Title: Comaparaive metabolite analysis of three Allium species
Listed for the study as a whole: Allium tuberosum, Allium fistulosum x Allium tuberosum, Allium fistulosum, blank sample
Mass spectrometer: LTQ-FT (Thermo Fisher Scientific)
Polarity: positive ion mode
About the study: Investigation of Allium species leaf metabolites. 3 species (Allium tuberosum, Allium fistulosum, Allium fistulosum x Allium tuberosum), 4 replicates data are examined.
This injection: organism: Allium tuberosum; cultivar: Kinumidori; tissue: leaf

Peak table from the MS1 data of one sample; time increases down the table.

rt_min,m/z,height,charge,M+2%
19.91,554.176,1.9e4,-,-
19.91,541.281,1.4e4,-,-
19.91,227.983,1.3e4,-,-
19.96,142.097,4.6e4,-,-
19.96,417.248,2.8e4,-,-
19.96,378.025,1.5e4,-,-
20.00,482.260,6.0e4,-,-
20.00,321.620,3.4e4,-,-
20.00,610.294,2.7e4,-,-
20.00,378.029,1.6e4,-,-
20.06,142.097,4.7e4,-,-
20.06,472.104,2.4e4,-,-
20.06,609.310,1.4e4,-,-
20.09,386.015,3.1e4,-,-
20.12,309.191,6.4e4,-,-
20.12,378.039,2.6e4,-,-
20.15,505.264,6.7e4,1,-
20.15,381.175,4.4e4,-,-
20.18,537.208,6.2e4,-,-
20.18,812.420,1.6e4,-,-
20.20,635.091,3.5e4,-,-
20.23,558.255,7.9e4,-,-
20.23,517.156,7.7e4,1,-
20.23,589.086,7.3e4,-,-
20.23,754.126,6.5e4,-,-
20.23,1143.440,5.1e4,1,-
20.23,535.166,4.8e4,-,-
20.23,318.591,2.6e4,-,-
20.23,594.139,2.3e4,-,-
20.23,628.116,1.5e4,-,-
20.25,361.165,3.5e4,-,-
20.25,241.074,2.8e4,-,-
20.25,641.153,2.4e4,-,-
20.28,224.012,6.2e4,-,-
20.31,623.291,8.1e4,1,-
20.31,461.238,6.0e4,-,-
20.31,677.210,5.4e4,-,-
20.31,640.317,5.1e4,-,-
20.34,811.377,1.3e4,-,-
20.39,142.098,4.5e4,-,-
